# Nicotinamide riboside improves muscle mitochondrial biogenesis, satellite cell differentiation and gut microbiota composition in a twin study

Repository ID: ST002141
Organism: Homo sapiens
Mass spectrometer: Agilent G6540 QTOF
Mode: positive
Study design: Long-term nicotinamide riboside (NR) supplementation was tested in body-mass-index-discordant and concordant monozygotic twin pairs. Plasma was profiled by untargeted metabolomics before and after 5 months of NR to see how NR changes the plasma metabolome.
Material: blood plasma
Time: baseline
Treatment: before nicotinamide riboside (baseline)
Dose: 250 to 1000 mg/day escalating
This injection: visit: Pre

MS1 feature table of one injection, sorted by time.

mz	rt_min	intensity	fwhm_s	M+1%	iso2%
689.524	11.68	3.9e2	8	-	-
586.455	11.68	3.8e2	3	-	-
702.535	11.69	8.1e2	53	-	-
365.344	11.69	6.6e2	35	-	-
440.382	11.69	6.1e2	10	-	-
138.103	11.69	5.9e2	9	-	-
208.170	11.69	5.2e2	20	-	-
172.133	11.69	4.6e2	14	-	-
311.184	11.69	4.2e2	9	-	-
341.133	11.69	4.0e2	7	-	-
283.176	11.69	3.8e2	11	-	-
337.329	11.70	7.2e2	7	-	-
354.336	11.70	5.7e2	17	-	-
352.319	11.70	5.5e2	9	-	-
230.178	11.70	5.4e2	6	-	-
462.323	11.70	5.0e2	4	-	-
396.352	11.70	4.9e2	12	-	-
407.341	11.70	4.4e2	5	-	-
225.192	11.70	4.1e2	4	-	-
272.224	11.70	3.7e2	11	-	-
214.179	11.71	1.0e3	5	-	-
62.929	11.71	7.2e2	5	-	-
200.201	11.71	5.3e2	7	-	-
147.091	11.71	4.2e2	12	-	-
240.084	11.71	3.8e2	10	-	-
237.232	11.72	7.5e2	29	-	-
223.216	11.73	6.9e2	7	-	-
193.143	11.73	6.5e2	37	-	-
251.155	11.73	5.2e2	24	-	-
340.289	11.73	5.0e2	8	-	-
294.250	11.73	4.4e2	7	-	-
226.123	11.73	4.1e2	12	-	-
123.055	11.74	5.6e2	7	-	-
211.143	11.74	5.3e2	10	-	-
155.119	11.74	4.1e2	4	-	-
252.206	11.75	5.0e2	15	-	-
197.129	11.75	3.9e2	4	-	-
484.406	11.76	5.6e2	9	-	-
297.241	11.76	4.6e2	14	-	-
167.154	11.76	4.0e2	6	-	-
234.098	11.77	8.0e2	14	-	-
410.348	11.77	7.6e2	20	-	-
306.280	11.77	5.8e2	19	-	-
155.116	11.77	5.5e2	10	-	-
111.055	11.77	5.1e2	10	-	-
288.252	11.77	4.8e2	5	-	-
251.184	11.78	6.7e2	3	-	-
498.402	11.78	5.6e2	15	-	-
352.323	11.78	5.4e2	5	-	-
126.110	11.78	5.2e2	10	-	-
243.207	11.79	1.0e3	33	-	-
251.153	11.79	8.8e2	4	-	-
365.347	11.79	7.1e2	7	-	-
216.196	11.79	5.8e2	10	-	-
421.351	11.79	4.9e2	11	-	-
224.129	11.80	8.9e2	8	-	-
572.456	11.80	3.8e2	4	-	-
254.146	11.80	3.7e2	7	-	-
152.116	11.81	1.0e3	4	-	-
107.070	11.81	4.7e2	12	-	-
184.143	11.81	4.6e2	20	-	-
347.314	11.82	6.2e2	10	-	-
350.289	11.82	5.5e2	6	-	-
344.227	11.82	5.2e2	9	-	-
528.433	11.82	5.1e2	10	-	-
245.194	11.82	5.0e2	7	-	-
383.398	11.82	4.1e2	21	-	-
116.070	11.82	3.8e2	12	-	-
147.983	11.83	6.1e2	51	-	-
364.309	11.84	7.3e2	5	-	-
422.350	11.84	6.7e2	20	-	-
508.545	11.84	4.3e2	21	-	-
197.127	11.84	4.2e2	3	-	-
563.467	11.84	3.8e2	23	-	-
289.292	11.85	8.4e2	18	-	-
337.328	11.85	7.4e2	16	-	-
454.371	11.85	6.6e2	13	-	-
484.382	11.85	5.5e2	9	-	-
323.290	11.85	4.1e2	11	-	-
163.130	11.85	4.0e2	4	-	-
547.401	11.86	7.1e2	10	-	-
283.175	11.86	6.0e2	8	-	-
256.175	11.86	4.6e2	20	-	-
672.524	11.88	7.4e2	47	-	-
209.166	11.88	6.4e2	16	-	-
352.321	11.88	5.6e2	13	-	-
566.568	11.88	5.4e2	37	-	-
198.186	11.88	4.7e2	15	-	-
100.112	11.88	4.6e2	7	-	-
138.101	11.88	4.3e2	10	-	-
171.150	11.88	4.1e2	12	-	-
208.169	11.89	5.1e2	11	-	-
391.345	11.90	7.9e2	7	-	-
223.990	11.90	4.6e2	17	-	-
586.455	11.90	4.4e2	7	-	-
178.123	11.90	4.4e2	13	-	-
110.060	11.90	4.1e2	4	-	-
241.178	11.90	3.9e2	5	-	-
216.160	11.90	3.8e2	4	-	-
572.463	11.90	3.8e2	3	-	-
240.199	11.91	5.6e2	13	-	-
255.207	11.91	5.4e2	10	-	-
349.296	11.91	5.2e2	35	-	-
200.132	11.91	5.2e2	7	-	-
185.164	11.91	4.4e2	25	-	-
242.152	11.91	4.0e2	6	-	-
111.055	11.92	8.2e2	6	-	-
365.341	11.92	6.7e2	12	-	-
208.134	11.92	5.5e2	9	-	-
124.038	11.92	4.8e2	5	-	-
149.069	11.92	3.8e2	7	-	-
114.055	11.93	1.0e3	11	-	-
107.069	11.93	4.7e2	7	-	-
135.054	11.93	3.8e2	12	-	-
156.137	11.94	6.9e2	13	-	-
385.353	11.94	6.4e2	6	-	-
142.123	11.94	5.6e2	7	-	-
306.276	11.94	5.5e2	6	-	-
169.132	11.94	5.0e2	21	-	-
169.086	11.94	5.0e2	17	-	-
209.159	11.94	4.4e2	9	-	-
514.416	11.94	4.3e2	10	-	-
260.162	11.94	4.2e2	15	-	-
128.107	11.94	4.2e2	15	-	-
256.229	11.94	4.0e2	6	-	-
199.130	11.95	1.2e3	49	-	-
178.159	11.96	8.4e2	10	-	-
111.091	11.96	6.4e2	14	-	-
396.357	11.96	6.1e2	5	-	-
174.126	11.96	5.0e2	9	-	-
364.309	11.96	4.5e2	6	-	-
356.315	11.96	3.8e2	30	-	-
358.092	11.97	1.1e3	22	-	-
367.376	11.97	4.7e2	15	-	-
227.210	11.97	4.6e2	10	-	-
542.442	11.97	3.9e2	9	-	-
167.153	11.98	7.1e2	5	-	-
224.131	11.98	6.5e2	4	-	-
786.202	11.98	4.6e2	25	-	-
408.331	11.99	7.8e2	12	-	-
89.060	11.99	5.8e2	9	-	-
422.345	11.99	5.6e2	9	-	-
230.176	11.99	5.3e2	16	-	-
528.424	11.99	4.6e2	9	-	-
238.191	11.99	4.6e2	5	-	-
141.102	12.00	4.6e2	15	-	-
372.277	12.01	9.9e2	5	-	-
206.190	12.01	6.5e2	10	-	-
294.248	12.01	5.8e2	9	-	-
392.288	12.01	5.2e2	21	-	-
126.110	12.01	5.1e2	10	-	-
211.171	12.01	4.6e2	12	-	-
127.085	12.01	4.2e2	4	-	-
64.927	12.01	3.8e2	4	-	-
121.099	12.01	3.8e2	8	-	-
322.287	12.02	9.5e2	7	-	-
234.222	12.02	8.8e2	21	-	-
394.313	12.02	4.4e2	13	-	-
213.143	12.03	1.0e3	16	-	-
211.145	12.03	5.9e2	7	-	-
182.986	12.03	4.4e2	6	-	-
216.195	12.04	4.8e2	9	-	-
210.159	12.04	3.9e2	6	-	-
227.171	12.05	1.7e3	16	-	-
347.316	12.05	9.0e2	8	-	-
150.075	12.05	5.8e2	34	-	-
498.397	12.05	4.5e2	10	-	-
121.089	12.05	4.3e2	12	-	-
229.119	12.05	4.1e2	10	-	-
211.170	12.06	5.7e2	5	-	-
82.029	12.06	4.2e2	5	-	-
214.184	12.07	8.5e2	4	-	-
312.160	12.07	7.7e2	8	-	-
279.159	12.07	6.2e2	18	-	-
100.112	12.07	5.1e2	10	-	-
152.116	12.07	4.9e2	13	-	-
131.081	12.07	3.9e2	7	-	-
659.513	12.08	6.2e2	24	-	-
344.228	12.08	5.9e2	27	-	-
437.372	12.08	4.9e2	4	-	-
746.563	12.08	4.1e2	21	-	-
125.070	12.08	4.1e2	33	-	-
245.192	12.09	5.8e2	10	-	-
178.124	12.09	5.8e2	18	-	-
392.346	12.09	4.1e2	10	-	-
152.101	12.10	3.9e2	4	-	-
290.285	12.11	9.7e2	2	-	-
452.358	12.11	5.4e2	6	-	-
161.070	12.11	4.8e2	7	-	-
311.191	12.11	4.6e2	7	-	-
383.397	12.11	4.6e2	15	-	-
673.533	12.11	4.3e2	13	-	-
153.138	12.12	9.1e2	9	-	-
251.155	12.12	6.7e2	11	-	-
226.121	12.12	4.7e2	19	-	-
128.106	12.12	4.5e2	4	-	-
227.212	12.12	3.9e2	9	-	-
228.231	12.12	3.8e2	4	-	-
385.353	12.13	9.4e2	9	-	-
283.174	12.13	4.6e2	13	-	-
230.173	12.14	6.8e2	3	-	-
306.277	12.14	4.6e2	7	-	-
198.184	12.14	4.5e2	5	-	-
410.371	12.14	4.1e2	8	-	-
116.071	12.14	3.8e2	6	-	-
484.403	12.15	6.2e2	16	-	-
410.344	12.15	5.5e2	9	-	-
354.337	12.15	5.4e2	20	-	-
498.407	12.15	5.2e2	7	-	-
299.304	12.15	5.1e2	4	-	-
711.209	12.15	4.7e2	14	-	-
244.262	12.15	4.6e2	9	-	-
337.325	12.16	7.8e2	18	-	-
340.262	12.16	3.9e2	6	-	-
169.131	12.16	3.7e2	6	-	-
288.253	12.17	7.7e2	4	-	-
496.343	12.17	7.1e2	11	-	-
396.356	12.17	6.8e2	19	-	-
267.228	12.17	5.0e2	8	-	-
163.131	12.17	4.6e2	8	-	-
182.136	12.17	4.5e2	6	-	-
528.431	12.17	4.2e2	10	-	-
340.280	12.17	3.8e2	4	-	-
213.196	12.18	7.5e2	10	-	-
318.027	12.18	6.1e2	4	-	-
126.111	12.18	4.5e2	5	-	-
112.039	12.18	4.4e2	29	-	-
283.179	12.19	8.4e2	4	-	-
312.156	12.19	7.8e2	20	-	-
167.117	12.19	6.4e2	18	-	-
226.124	12.19	5.0e2	6	-	-
199.179	12.19	4.9e2	6	-	-
406.202	12.19	4.7e2	7	-	-
422.343	12.19	4.1e2	6	-	-
466.370	12.19	3.8e2	7	-	-
676.671	12.20	4.5e2	6	-	-
356.076	12.20	4.2e2	12	-	-
213.140	12.21	8.5e2	10	-	-
325.200	12.21	6.1e2	6	-	-
169.085	12.21	4.8e2	7	-	-
252.208	12.21	3.8e2	18	-	-
629.497	12.21	3.8e2	6	-	-
223.217	12.22	7.7e2	4	-	-
440.381	12.22	6.7e2	31	-	-
422.350	12.22	5.0e2	16	-	-
172.098	12.22	4.7e2	9	-	-
212.145	12.23	2.2e3	83	-	-
585.478	12.24	6.4e2	6	-	-
234.097	12.25	6.6e2	8	-	-
306.283	12.25	5.3e2	6	-	-
208.169	12.25	4.8e2	3	-	-
228.157	12.25	4.4e2	7	-	-
152.118	12.26	5.1e2	9	-	-
170.126	12.26	3.8e2	13	-	-
255.207	12.27	4.7e2	13	-	-
453.349	12.27	4.7e2	6	-	-
364.140	12.27	4.5e2	15	-	-
235.133	12.27	4.3e2	4	-	-
340.256	12.27	3.9e2	4	-	-
127.086	12.28	4.4e2	23	-	-
352.320	12.29	6.4e2	11	-	-
145.076	12.29	6.2e2	5	-	-
230.178	12.29	6.2e2	7	-	-
210.161	12.29	5.5e2	7	-	-
508.544	12.29	4.6e2	6	-	-
193.156	12.29	4.2e2	7	-	-
165.110	12.29	3.9e2	4	-	-
300.202	12.30	6.8e2	13	-	-
128.108	12.30	4.4e2	6	-	-
147.983	12.31	5.3e2	10	-	-
528.435	12.31	5.1e2	7	-	-
298.046	12.31	4.9e2	10	-	-
167.154	12.31	4.4e2	9	-	-
629.502	12.32	4.9e2	12	-	-
141.101	12.32	4.4e2	5	-	-
123.055	12.32	4.4e2	32	-	-
309.296	12.33	1.0e3	15	-	-
256.176	12.33	8.9e2	6	-	-
251.183	12.33	5.2e2	7	-	-
197.127	12.33	5.1e2	12	-	-
115.086	12.34	6.4e2	17	-	-
211.142	12.34	5.7e2	4	-	-
498.402	12.34	5.0e2	12	-	-
272.256	12.34	4.3e2	6	-	-
305.268	12.34	3.9e2	4	-	-
290.031	12.34	3.9e2	6	-	-
198.157	12.35	6.4e2	7	-	-
252.207	12.35	4.0e2	6	-	-
149.023	12.35	3.7e2	8	-	-
144.138	12.36	4.6e2	14	-	-
166.086	12.36	4.4e2	6	-	-
209.164	12.37	6.6e2	21	-	-
169.134	12.37	5.3e2	5	-	-
318.025	12.37	5.0e2	7	-	-
392.289	12.37	4.2e2	4	-	-
547.397	12.38	4.6e2	8	-	-
280.260	12.38	3.8e2	5	-	-
155.118	12.39	6.6e2	19	-	-
325.206	12.39	6.2e2	4	-	-
184.144	12.39	4.1e2	9	-	-
786.205	12.39	3.9e2	7	-	-
230.174	12.40	6.7e2	4	-	-
392.344	12.40	4.0e2	7	-	-
89.060	12.41	5.8e2	16	-	-
251.152	12.43	7.7e2	7	-	-
272.229	12.43	4.5e2	4	-	-
327.203	12.43	3.9e2	6	-	-
227.171	12.44	1.7e3	9	-	-
185.165	12.44	5.6e2	15	-	-
126.109	12.44	4.3e2	12	-	-
128.116	12.44	3.8e2	4	-	-
